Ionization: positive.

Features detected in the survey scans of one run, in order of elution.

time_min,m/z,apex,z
0.10,143.959,2.4e1,-
0.11,142.957,1.2e1,-
0.11,126.963,7.1e0,-
0.13,158.005,1.9e1,-
0.14,130.005,6.1e0,-
0.14,241.889,1.7e1,-
0.14,118.946,1.2e1,-
0.14,106.994,5.8e0,-
0.15,143.963,3.0e1,-
0.16,182.986,9.6e0,-
0.17,453.799,6.1e0,-
0.18,112.961,1.7e1,-
0.19,258.888,1.5e1,-
0.20,163.939,9.1e0,-
0.21,117.940,2.6e1,-
0.21,139.965,1.5e1,-
0.23,145.935,3.3e1,-
0.23,130.010,7.9e0,-
0.25,117.937,3.0e1,-
0.25,129.953,5.8e0,-
0.26,163.942,7.1e0,-
0.27,135.947,1.7e1,-
0.28,186.960,3.3e1,-
0.29,145.929,2.2e1,-
0.29,156.965,6.1e0,-
0.30,130.004,6.5e0,-
0.32,101.964,6.1e0,-
0.33,102.091,6.1e0,-
0.34,130.964,4.3e1,-
0.34,163.943,7.1e0,-
0.36,115.966,7.5e0,-
0.38,143.961,2.5e1,-
0.38,117.932,2.4e1,-
0.38,107.952,1.0e1,-
0.39,118.943,1.5e1,-
0.39,146.933,9.1e0,-
0.40,258.886,1.3e1,-
0.42,142.960,1.3e1,-
0.42,139.963,1.0e1,-
0.42,159.970,8.1e0,-
0.42,154.967,7.1e0,-
0.43,145.934,3.5e1,-
0.43,158.005,1.7e1,-
0.46,139.028,6.1e0,-
0.49,118.943,1.4e1,-
0.49,146.938,9.1e0,-
0.49,115.967,7.7e0,-
0.49,131.975,7.1e0,-
0.49,408.783,7.1e0,-
0.50,111.973,7.1e0,-
0.51,149.951,8.1e0,-
0.53,112.954,1.1e1,-
0.56,107.952,1.0e1,-
0.58,159.970,9.1e0,-
0.58,139.020,6.1e0,-
0.59,112.959,1.3e1,-
0.60,145.933,3.6e1,-
0.60,186.958,2.7e1,-
0.62,128.952,4.3e1,-
0.63,158.003,1.7e1,-
0.63,146.950,1.1e1,-
0.63,126.959,1.0e1,-
0.65,143.960,2.4e1,-
0.65,115.970,8.5e0,-
0.67,100.936,9.1e0,-
0.67,159.960,9.0e0,-
0.67,107.951,8.7e0,-
0.68,146.168,4.8e1,-
0.69,203.921,1.8e1,-
0.70,100.023,5.0e1,-
0.70,525.906,4.6e1,-
0.70,115.989,3.6e1,-
0.70,105.004,3.4e1,-
0.70,145.941,2.5e1,-
0.70,783.810,2.3e1,-
0.70,331.849,1.4e1,-
0.71,450.905,3.9e1,-
0.71,610.886,2.6e1,-
0.71,110.265,2.1e1,-
0.71,101.029,1.6e1,-
0.71,840.836,1.4e1,-
0.71,817.775,1.3e1,-
0.71,102.024,1.1e1,-
0.71,110.309,1.0e1,-
0.72,300.906,4.9e1,-
0.72,701.790,4.3e1,-
0.72,123.043,3.5e1,-
0.72,133.000,3.3e1,-
0.72,475.781,2.9e1,-
0.72,451.903,2.7e1,-
0.72,367.875,1.9e1,-
0.72,204.974,8.1e0,-
0.73,557.853,4.7e1,-
0.73,327.899,4.3e1,-
0.73,117.947,4.1e1,-
0.73,263.932,3.0e1,-
0.73,116.987,2.5e1,-
0.73,149.954,2.1e1,-
0.73,787.793,2.0e1,-
0.79,1224.379,5.1e1,-
0.79,210.884,4.5e1,-
0.84,298.996,3.8e1,-
0.85,285.014,2.3e1,-
0.86,118.088,3.5e1,-
0.86,320.962,1.4e1,-
0.87,177.064,3.5e1,-
0.94,231.097,2.7e1,-
0.94,382.630,2.2e1,-
0.95,673.171,4.4e1,-
0.95,631.147,4.3e1,-
0.95,115.041,2.8e1,-
0.96,776.094,4.6e1,-
0.96,134.044,3.1e1,-
0.96,805.177,2.7e1,-
0.96,275.996,4.3e1,-
0.96,553.057,2.4e1,-
0.96,362.998,2.1e1,-
0.97,324.017,2.1e1,-
0.98,531.056,2.9e1,-
0.98,533.073,1.4e1,-
0.99,185.010,3.7e1,-
1.01,261.034,2.3e1,-
1.01,116.067,1.5e1,-
1.01,518.009,1.4e1,-
1.02,322.970,2.1e1,-
1.03,275.989,3.1e1,-
1.03,212.847,1.7e1,-
1.06,127.036,1.4e1,-
1.06,105.116,8.1e0,-
1.07,113.967,2.1e1,-
1.07,189.040,1.9e1,-
1.07,115.038,1.7e1,-
1.07,193.935,6.4e0,-
1.08,129.019,1.1e1,-
1.09,141.962,2.4e1,-
1.09,531.052,1.0e1,-
1.12,247.047,2.7e1,-
1.12,172.987,9.1e0,-
1.12,205.951,3.1e1,-
1.12,321.972,2.7e1,-
1.12,134.047,9.1e0,-
1.12,145.966,6.1e0,-
1.13,157.014,2.0e1,-
1.13,333.961,1.3e1,-
1.13,116.068,6.1e0,-
1.14,393.980,2.1e1,-
1.14,143.032,1.3e1,-
1.14,323.982,8.9e0,-
1.14,159.948,7.1e0,-
1.15,543.132,2.0e1,-
1.15,111.034,6.6e0,-
1.17,113.967,2.5e1,-
1.17,147.072,1.6e1,-
1.17,186.959,7.1e0,-
1.19,141.963,3.8e1,-
1.19,213.017,6.1e0,-
1.19,154.967,6.1e0,-
1.20,276.120,4.6e1,-
1.20,134.052,8.9e0,-
1.21,148.063,3.1e1,-
1.21,169.016,2.4e1,-
1.21,113.964,2.1e1,-
1.21,259.960,1.3e1,-
1.21,143.962,1.2e1,-
1.21,127.040,7.1e0,-
1.21,125.025,7.1e0,-
1.22,114.962,9.1e0,-
1.23,141.963,3.8e1,-
1.23,130.056,1.7e1,-
1.23,112.958,9.1e0,-
1.23,217.949,7.1e0,-
1.24,130.968,2.4e1,-
1.24,128.951,2.4e1,-
1.25,113.967,2.2e1,-
1.25,115.035,1.0e1,-
1.27,117.934,9.1e0,-
1.28,405.980,1.3e1,-
1.29,275.998,1.9e1,-
1.29,152.060,2.9e1,-
1.29,134.044,8.1e0,-
1.30,101.021,2.0e1,-
1.30,405.993,1.0e1,-
1.31,136.062,4.3e1,-
1.31,130.088,2.4e1,-
1.31,127.041,7.1e0,-
1.34,143.959,1.1e1,-
1.34,141.960,3.9e1,-
1.34,130.967,2.5e1,-
1.34,125.025,1.4e1,-
1.35,158.967,2.8e1,-
1.35,114.974,1.4e1,-
1.38,128.952,2.8e1,-
1.38,259.962,1.1e1,-
1.38,175.022,8.1e0,-
1.39,113.965,2.9e1,-
1.40,158.002,6.1e0,-
1.40,127.047,7.1e0,-
1.41,134.047,8.1e0,-
1.41,102.057,7.1e0,-
1.42,151.066,1.5e1,-
